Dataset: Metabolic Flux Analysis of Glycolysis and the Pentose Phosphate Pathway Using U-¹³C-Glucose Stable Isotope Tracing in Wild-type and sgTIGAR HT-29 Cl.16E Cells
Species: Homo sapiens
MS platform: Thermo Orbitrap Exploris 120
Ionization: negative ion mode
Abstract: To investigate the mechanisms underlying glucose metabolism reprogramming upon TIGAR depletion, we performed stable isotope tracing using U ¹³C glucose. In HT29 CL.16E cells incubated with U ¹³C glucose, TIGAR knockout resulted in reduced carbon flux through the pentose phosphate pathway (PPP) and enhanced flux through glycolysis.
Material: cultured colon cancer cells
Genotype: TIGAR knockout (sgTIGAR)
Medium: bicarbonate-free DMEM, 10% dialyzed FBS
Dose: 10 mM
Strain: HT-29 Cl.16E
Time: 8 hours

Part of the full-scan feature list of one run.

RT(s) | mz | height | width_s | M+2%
323 | 308.0889 | 4.7e5 | 1 | -
323 | 307.0855 | 4.6e5 | 2 | -
323 | 118.0331 | 4.4e5 | 2 | -
323 | 92.0345 | 4.2e5 | 3 | -
323 | 207.0614 | 4.0e5 | 2 | -
323 | 225.0906 | 3.9e5 | 2 | -
323 | 197.0399 | 3.7e5 | 5 | -
323 | 204.0514 | 3.3e5 | 2 | -
323 | 226.0939 | 3.3e5 | 2 | -
323 | 653.2747 | 2.8e5 | 2 | -
323 | 309.0923 | 2.7e5 | 1 | -
323 | 71.0139 | 1.1e6 | 3 | -
323 | 112.0122 | 9.5e5 | 4 | -
323 | 117.0298 | 8.2e5 | 2 | -
323 | 345.0292 | 5.0e5 | 2 | -
323 | 199.0555 | 5.0e5 | 5 | -
323 | 323.0473 | 4.5e5 | 2 | -
323 | 154.9987 | 4.5e5 | 2 | -
323 | 325.0540 | 4.4e5 | 2 | -
323 | 347.0359 | 4.4e5 | 2 | -
323 | 326.0574 | 3.8e5 | 2 | -
323 | 99.9258 | 3.7e5 | 4 | -
323 | 328.0641 | 3.3e5 | 2 | -
323 | 349.0426 | 2.8e5 | 2 | -
323 | 428.0575 | 2.1e5 | 1 | -
323 | 403.5557 | 1.9e5 | 2 | -
323 | 158.9391 | 1.8e5 | 2 | -
323 | 174.9884 | 1.8e5 | 4 | -
323 | 119.0171 | 1.5e6 | 1 | -
323 | 114.0198 | 1.3e6 | 2 | -
323 | 116.0265 | 7.0e5 | 1 | -
323 | 327.0607 | 3.7e5 | 2 | -
323 | 72.0172 | 3.1e5 | 3 | -
323 | 348.0392 | 2.9e5 | 2 | -
323 | 84.9387 | 2.7e5 | 3 | -
323 | 192.0231 | 5.6e5 | 4 | -
323 | 127.9720 | 2.8e5 | 2 | -
323 | 137.0446 | 2.5e5 | 2 | -
323 | 72.0091 | 2.2e5 | 2 | -
324 | 292.0665 | 1.3e6 | 3 | -
324 | 293.0699 | 1.3e6 | 2 | -
324 | 115.9208 | 8.8e5 | 3 | -
324 | 294.0732 | 7.2e5 | 2 | -
324 | 73.0206 | 6.1e5 | 3 | -
324 | 335.0271 | 4.8e5 | 2 | -
324 | 87.0087 | 3.8e5 | 5 | -
324 | 314.0484 | 3.0e5 | 2 | -
324 | 315.0519 | 2.7e5 | 2 | -
324 | 126.9687 | 2.6e5 | 3 | -
324 | 489.0432 | 2.4e5 | 2 | -
324 | 284.0541 | 2.4e5 | 2 | -
324 | 334.0237 | 7.6e5 | 2 | -
324 | 333.0204 | 6.3e5 | 2 | -
324 | 312.0418 | 6.2e5 | 2 | -
324 | 331.0136 | 5.9e5 | 2 | -
324 | 309.0316 | 5.9e5 | 2 | -
324 | 125.9653 | 5.1e5 | 2 | -
324 | 313.0451 | 4.7e5 | 2 | -
324 | 143.9758 | 4.3e5 | 2 | -
324 | 145.9826 | 2.7e5 | 2 | -
324 | 144.9792 | 2.3e5 | 2 | -
324 | 311.0384 | 5.6e5 | 2 | -
324 | 337.0338 | 3.3e5 | 2 | -
324 | 336.0304 | 3.2e5 | 2 | -
324 | 157.0222 | 1.8e5 | 4 | -
325 | 265.0331 | 1.1e6 | 5 | -
325 | 194.9058 | 1.0e6 | 1 | -
325 | 154.0122 | 2.8e5 | 4 | -
325 | 307.1147 | 1.2e6 | 3 | -
325 | 136.8917 | 1.9e5 | 2 | -
325 | 217.0078 | 7.9e5 | 2 | -
325 | 225.0993 | 7.0e5 | 1 | -
325 | 236.0152 | 4.1e5 | 5 | -
325 | 219.0145 | 4.0e5 | 2 | -
325 | 220.0179 | 3.8e5 | 2 | -
325 | 280.1038 | 3.7e5 | 3 | -
325 | 233.0690 | 2.9e5 | 2 | 26
325 | 239.0253 | 2.4e5 | 4 | -
325 | 238.0220 | 2.2e5 | 5 | -
326 | 655.2816 | 5.9e5 | 3 | -
326 | 647.2546 | 5.8e5 | 3 | 9
326 | 146.9660 | 1.2e6 | 1 | -
326 | 644.2446 | 5.7e5 | 3 | 17
326 | 148.0526 | 5.5e5 | 2 | -
326 | 357.1038 | 4.9e5 | 3 | -
326 | 328.0455 | 4.1e5 | 3 | -
326 | 632.2043 | 2.6e5 | 3 | -
326 | 323.0287 | 2.6e5 | 2 | -
327 | 154.0622 | 5.3e5 | 6 | -
327 | 310.0770 | 3.3e5 | 2 | -
328 | 243.0623 | 3.9e5 | 2 | -
328 | 377.1136 | 3.4e5 | 3 | -
328 | 116.9725 | 2.0e5 | 3 | -
328 | 239.0398 | 1.9e5 | 8 | -
328 | 257.0779 | 3.2e5 | 2 | -
329 | 284.0332 | 2.1e5 | 3 | -
330 | 334.1257 | 6.4e5 | 4 | -
330 | 116.9725 | 2.5e5 | 2 | -
330 | 194.9058 | 1.5e6 | 6 | -
330 | 116.9286 | 9.8e5 | 6 | -
331 | 190.0632 | 2.2e5 | 2 | -
331 | 188.0564 | 2.0e5 | 2 | -
332 | 223.0200 | 2.6e5 | 8 | -
332 | 154.9474 | 1.9e5 | 9 | -
332 | 176.0474 | 2.2e5 | 1 | -
332 | 305.0231 | 3.8e5 | 8 | -
332 | 116.9725 | 2.8e5 | 2 | -
332 | 387.0262 | 2.8e5 | 8 | -
332 | 143.9915 | 5.9e5 | 7 | -
333 | 194.9059 | 1.5e6 | 4 | -
333 | 174.0408 | 1.0e6 | 2 | -
333 | 176.0475 | 3.5e5 | 1 | -
333 | 272.8832 | 2.2e5 | 9 | -
333 | 117.0194 | 1.8e6 | 1 | -
333 | 76.0396 | 2.6e5 | 1 | -
333 | 239.1150 | 1.9e5 | 3 | -
334 | 154.0622 | 2.7e5 | 2 | -
334 | 78.9591 | 4.1e5 | 12 | -
334 | 119.0261 | 1.9e6 | 2 | -
334 | 116.9286 | 9.7e5 | 4 | -
334 | 76.0396 | 6.8e5 | 2 | -
334 | 74.0329 | 5.8e5 | 2 | -
335 | 120.0294 | 1.2e6 | 2 | -
335 | 75.0362 | 9.1e5 | 2 | -
335 | 258.0385 | 6.6e5 | 2 | -
335 | 174.0165 | 4.5e5 | 2 | -
335 | 99.0088 | 4.4e5 | 2 | -
335 | 171.0064 | 4.0e5 | 2 | -
335 | 195.0326 | 2.6e5 | 1 | -
335 | 111.0088 | 9.7e5 | 3 | -
335 | 134.8947 | 7.5e5 | 5 | -
335 | 343.0912 | 5.0e5 | 1 | -
335 | 112.0122 | 4.9e5 | 1 | -
335 | 273.9417 | 4.6e5 | 2 | -
335 | 243.0276 | 2.3e5 | 1 | -
335 | 121.0327 | 9.3e5 | 3 | -
335 | 634.5778 | 4.2e5 | 2 | -
335 | 638.5910 | 3.8e5 | 2 | -
335 | 114.0188 | 2.8e5 | 2 | -
335 | 115.0222 | 2.6e5 | 1 | -
335 | 92.0345 | 2.5e5 | 10 | -
335 | 290.0653 | 2.0e5 | 5 | -
335 | 502.0738 | 1.9e5 | 2 | -
335 | 628.0561 | 1.4e6 | 3 | -
335 | 640.0964 | 7.7e5 | 3 | -
335 | 305.0417 | 3.7e5 | 2 | -
335 | 637.5880 | 3.3e5 | 2 | -
335 | 308.0520 | 3.3e5 | 2 | -
335 | 158.9391 | 3.0e5 | 2 | -
335 | 305.5436 | 3.0e5 | 2 | -
335 | 705.9993 | 2.6e5 | 2 | -
335 | 306.0452 | 2.4e5 | 2 | -
335 | 499.0639 | 2.3e5 | 2 | -
335 | 956.6330 | 2.3e5 | 2 | -
335 | 571.0952 | 2.2e5 | 2 | -
335 | 699.1017 | 2.2e5 | 1 | -
335 | 649.5823 | 2.0e5 | 2 | -
335 | 576.1122 | 2.0e5 | 2 | -
335 | 690.0714 | 1.9e5 | 2 | -
335 | 712.0199 | 1.9e5 | 1 | -
335 | 154.7805 | 1.9e5 | 1 | -
336 | 633.0729 | 1.2e6 | 3 | -
336 | 203.0866 | 1.0e6 | 2 | -
336 | 309.0553 | 1.0e6 | 2 | -
336 | 639.0931 | 9.5e5 | 3 | -
336 | 306.5470 | 7.8e5 | 2 | -
336 | 111.0200 | 7.3e5 | 2 | -
336 | 719.0430 | 6.0e5 | 1 | 31
336 | 697.0951 | 4.6e5 | 2 | -
336 | 302.5336 | 4.4e5 | 2 | -
336 | 658.0645 | 3.6e5 | 3 | 28
336 | 692.0790 | 3.5e5 | 2 | -
336 | 714.0257 | 3.4e5 | 2 | -
336 | 639.5952 | 3.1e5 | 2 | -
336 | 216.9846 | 3.0e5 | 1 | -
336 | 652.0572 | 2.6e5 | 2 | -
336 | 711.0164 | 2.3e5 | 1 | -
336 | 656.0575 | 2.2e5 | 2 | -
336 | 647.0746 | 2.0e5 | 2 | 105
336 | 201.0255 | 1.8e6 | 14 | -
336 | 634.0763 | 1.3e6 | 2 | -
336 | 635.0794 | 1.1e6 | 2 | -
336 | 78.9590 | 7.2e5 | 2 | -
336 | 201.0710 | 5.9e5 | 2 | -
336 | 168.9894 | 5.2e5 | 16 | -
336 | 663.0817 | 4.8e5 | 3 | 32
336 | 310.0587 | 4.6e5 | 2 | -
336 | 657.0752 | 3.3e5 | 2 | -
336 | 640.5976 | 2.9e5 | 2 | -
336 | 136.8917 | 2.6e5 | 4 | -
336 | 632.0695 | 2.6e5 | 2 | -
336 | 168.9813 | 2.4e5 | 2 | -
336 | 636.5839 | 2.3e5 | 2 | -
336 | 308.5537 | 2.3e5 | 2 | -
336 | 234.0287 | 1.9e5 | 2 | -
336 | 271.9261 | 1.7e6 | 2 | -
336 | 104.0345 | 9.2e5 | 2 | -
336 | 147.0210 | 9.0e5 | 2 | -
336 | 195.0331 | 8.3e5 | 2 | -
336 | 105.0378 | 7.2e5 | 2 | -
336 | 644.1095 | 6.1e5 | 2 | -
336 | 196.8949 | 5.4e5 | 2 | -
336 | 149.0277 | 4.7e5 | 2 | -
336 | 507.0905 | 4.1e5 | 2 | -
336 | 113.0155 | 3.2e5 | 3 | -
336 | 272.9262 | 2.9e5 | 1 | -
336 | 641.6015 | 2.8e5 | 2 | -
336 | 718.0874 | 2.7e5 | 3 | -
336 | 180.9000 | 2.5e5 | 1 | -
336 | 642.6047 | 2.5e5 | 2 | -
336 | 970.1338 | 2.1e5 | 1 | -
336 | 657.0610 | 2.1e5 | 2 | -
336 | 193.0264 | 1.8e6 | 2 | -
336 | 96.9696 | 1.6e6 | 2 | -
336 | 145.0143 | 1.5e6 | 2 | -
336 | 102.0278 | 1.3e6 | 2 | -
336 | 103.0311 | 7.5e5 | 2 | -
336 | 172.0008 | 6.4e5 | 1 | -
336 | 116.9285 | 5.4e5 | 1 | -
336 | 196.0365 | 5.0e5 | 3 | -
336 | 349.9032 | 2.5e5 | 1 | -
336 | 723.1044 | 2.5e5 | 4 | -
336 | 200.9497 | 2.4e5 | 2 | -
336 | 87.0087 | 1.9e5 | 2 | -
336 | 645.5698 | 1.9e5 | 2 | -
337 | 133.0143 | 7.4e5 | 4 | -
337 | 231.0622 | 6.9e5 | 1 | -
337 | 745.0850 | 3.6e5 | 4 | -
337 | 150.0310 | 3.3e5 | 2 | -
337 | 148.0243 | 3.2e5 | 2 | -
337 | 203.0231 | 2.8e5 | 17 | -
337 | 740.0675 | 2.6e5 | 4 | -
337 | 103.0312 | 6.5e5 | 1 | -
338 | 308.0760 | 6.9e5 | 3 | -
338 | 300.0490 | 4.3e5 | 3 | -
338 | 154.0622 | 2.3e5 | 5 | -
338 | 116.9286 | 9.2e5 | 2 | -
338 | 195.9058 | 2.6e5 | 5 | -
338 | 306.0692 | 2.2e5 | 2 | -
338 | 194.9058 | 1.6e6 | 2 | -
339 | 318.0611 | 7.3e5 | 2 | -
339 | 143.9915 | 5.0e5 | 4 | -
339 | 319.0644 | 3.8e5 | 2 | -
339 | 387.0262 | 2.3e5 | 4 | -
339 | 116.9725 | 2.3e5 | 4 | -
339 | 305.0231 | 3.0e5 | 4 | -
339 | 146.9660 | 1.8e6 | 4 | -
339 | 149.0366 | 4.6e5 | 1 | -
340 | 116.9286 | 8.6e5 | 1 | -
340 | 133.0327 | 2.6e5 | 1 | -
340 | 201.0255 | 1.6e6 | 3 | -
340 | 131.0261 | 6.4e5 | 1 | -
340 | 366.9908 | 2.0e5 | 7 | -
340 | 129.0194 | 1.4e6 | 2 | -
340 | 149.0366 | 1.0e6 | 2 | -
340 | 168.0431 | 8.1e5 | 3 | -
340 | 151.0433 | 4.9e5 | 2 | -
340 | 152.0467 | 3.5e5 | 2 | -
340 | 133.0328 | 3.3e5 | 2 | -
340 | 150.0400 | 3.1e5 | 2 | -
340 | 250.0462 | 2.2e5 | 2 | -
340 | 134.0360 | 2.2e5 | 2 | -
340 | 354.0312 | 2.1e5 | 2 | -
340 | 132.0294 | 1.9e5 | 2 | -
341 | 133.0143 | 6.0e5 | 1 | -
341 | 259.1412 | 2.0e5 | 2 | -
341 | 134.8947 | 4.8e5 | 2 | -
341 | 282.9578 | 3.4e5 | 4 | -
341 | 272.8832 | 2.6e5 | 5 | -
341 | 415.0623 | 2.5e5 | 1 | -
341 | 203.0231 | 2.4e5 | 2 | -
341 | 111.0088 | 1.7e6 | 1 | -
341 | 195.0330 | 1.3e6 | 1 | -
341 | 196.0365 | 9.6e5 | 1 | -
341 | 113.0155 | 7.7e5 | 1 | -
341 | 112.0122 | 7.4e5 | 1 | -
341 | 135.0210 | 3.9e5 | 1 | -
341 | 136.0243 | 3.5e5 | 2 | -
341 | 160.0252 | 2.4e5 | 1 | -
341 | 116.0255 | 2.2e5 | 2 | -
341 | 572.9771 | 2.2e5 | 1 | -
341 | 85.0295 | 2.2e5 | 3 | -
341 | 260.8924 | 2.0e5 | 1 | -
341 | 238.9104 | 2.0e5 | 5 | -
341 | 304.0610 | 1.8e5 | 2 | -
342 | 431.0293 | 1.8e6 | 1 | 16
342 | 426.0127 | 1.7e6 | 1 | -
342 | 453.0182 | 5.5e5 | 1 | -
342 | 223.9871 | 2.9e5 | 2 | -
342 | 232.0131 | 2.5e5 | 1 | -
342 | 474.1495 | 2.3e5 | 3 | -
342 | 197.8949 | 1.8e6 | 2 | -
342 | 202.9690 | 8.6e5 | 1 | -
342 | 280.0616 | 7.3e5 | 2 | -
342 | 393.1086 | 3.7e5 | 2 | -
342 | 203.0864 | 7.0e5 | 1 | -
342 | 275.0449 | 4.4e5 | 2 | -
342 | 804.2177 | 3.3e5 | 2 | -
342 | 338.9887 | 3.0e5 | 4 | -
342 | 766.1076 | 1.9e5 | 2 | -
342 | 174.9469 | 1.0e6 | 4 | -
342 | 260.9391 | 7.1e5 | 3 | -
342 | 397.8897 | 5.4e5 | 4 | -
342 | 610.7995 | 4.3e5 | 4 | -
342 | 420.8680 | 2.7e5 | 4 | -
342 | 513.8224 | 2.1e5 | 4 | -
342 | 300.9093 | 2.0e5 | 4 | -
342 | 554.7789 | 2.0e5 | 4 | -
343 | 412.8697 | 1.3e6 | 4 | -
343 | 416.8426 | 7.6e5 | 4 | -
343 | 416.8501 | 4.8e5 | 4 | -
343 | 634.7453 | 2.7e5 | 1 | -
343 | 356.8615 | 2.5e5 | 3 | -
343 | 316.8690 | 1.9e6 | 4 | -
343 | 203.0866 | 1.8e6 | 3 | -
343 | 412.8822 | 1.6e6 | 5 | -
343 | 488.8772 | 1.2e6 | 3 | -
343 | 160.9296 | 3.4e5 | 3 | -
343 | 258.9264 | 3.1e5 | 4 | -
343 | 608.8358 | 2.9e5 | 5 | -
343 | 804.7896 | 2.8e5 | 3 | -
343 | 428.8561 | 2.7e5 | 4 | -
343 | 538.8192 | 2.2e5 | 3 | -
343 | 415.8451 | 9.7e5 | 4 | -
343 | 510.8588 | 6.8e5 | 4 | -
343 | 586.8539 | 6.5e5 | 3 | -
343 | 728.7955 | 4.6e5 | 5 | -
343 | 556.7868 | 4.4e5 | 4 | -
343 | 318.9198 | 4.3e5 | 4 | -
343 | 684.8308 | 3.4e5 | 2 | -
343 | 606.8642 | 2.3e5 | 3 | -
343 | 618.7851 | 2.2e5 | 4 | -
343 | 294.9276 | 2.0e5 | 4 | -
343 | 518.8449 | 2.0e5 | 5 | -
343 | 452.8017 | 2.0e5 | 2 | -
343 | 458.8099 | 1.8e5 | 4 | -
343 | 436.8278 | 1.8e6 | 4 | -
343 | 398.8860 | 1.8e6 | 4 | -
343 | 254.9133 | 1.2e6 | 3 | -
343 | 201.0710 | 1.2e6 | 3 | 21
343 | 296.8948 | 7.7e5 | 5 | -
343 | 534.8047 | 6.4e5 | 4 | -
343 | 330.8793 | 5.9e5 | 4 | -
343 | 232.9024 | 4.0e5 | 5 | -
343 | 177.9401 | 3.4e5 | 4 | -
343 | 706.8129 | 3.2e5 | 4 | -
343 | 413.8704 | 3.1e5 | 3 | -
343 | 474.8124 | 2.9e5 | 3 | -
343 | 732.7217 | 2.5e5 | 3 | -
344 | 202.9322 | 5.9e5 | 4 | -
344 | 652.7555 | 2.9e5 | 4 | -
344 | 237.9022 | 2.4e5 | 3 | -
344 | 352.8612 | 2.4e5 | 5 | -
344 | 526.9998 | 2.0e5 | 3 | -
344 | 630.8183 | 7.3e5 | 6 | -
344 | 203.0822 | 5.8e5 | 3 | -
344 | 434.8517 | 3.8e5 | 5 | -
344 | 189.0041 | 2.3e5 | 3 | -
344 | 298.8584 | 4.2e5 | 4 | -
344 | 826.7716 | 3.7e5 | 3 | -
344 | 296.8695 | 2.3e5 | 3 | -
344 | 279.9491 | 2.2e5 | 4 | -
344 | 296.8823 | 1.9e5 | 4 | -
344 | 418.8826 | 1.8e5 | 2 | -
345 | 434.8641 | 1.7e6 | 7 | -
345 | 96.9725 | 5.5e5 | 4 | -
345 | 654.7639 | 3.2e5 | 3 | -
345 | 676.7451 | 2.5e5 | 4 | -
345 | 188.9533 | 2.0e5 | 5 | -
345 | 96.9718 | 9.3e5 | 4 | -
345 | 194.9004 | 8.8e5 | 7 | -
345 | 176.9422 | 5.7e5 | 4 | -
345 | 179.8844 | 3.9e5 | 5 | -
345 | 532.8287 | 2.5e5 | 6 | -
345 | 641.8084 | 2.4e5 | 3 | -
345 | 193.0264 | 1.4e6 | 4 | -
345 | 532.8410 | 1.1e6 | 7 | -
345 | 152.9863 | 4.8e5 | 2 | -
345 | 540.0540 | 3.7e5 | 2 | -
345 | 545.0707 | 3.2e5 | 2 | -
345 | 848.7541 | 3.0e5 | 6 | -
345 | 450.8381 | 2.9e5 | 7 | -
345 | 632.7819 | 2.1e5 | 5 | -
345 | 679.8059 | 2.1e5 | 4 | -
346 | 234.0286 | 7.4e5 | 3 | -
346 | 133.0143 | 6.6e5 | 2 | -
346 | 198.8932 | 5.3e5 | 5 | -
346 | 631.2002 | 5.8e5 | 2 | -
346 | 613.1399 | 1.5e6 | 2 | 11
346 | 391.0751 | 1.3e6 | 2 | -
346 | 616.1499 | 1.2e6 | 2 | -
346 | 301.1251 | 9.4e5 | 2 | -
346 | 397.0951 | 8.6e5 | 2 | -
346 | 622.1701 | 8.1e5 | 2 | -
346 | 293.0983 | 5.4e5 | 2 | -
346 | 265.1479 | 4.7e5 | 6 | -
346 | 299.1183 | 4.3e5 | 2 | -
346 | 322.0446 | 3.9e5 | 2 | -
346 | 388.0650 | 1.6e6 | 2 | -
346 | 629.1936 | 1.5e6 | 2 | -
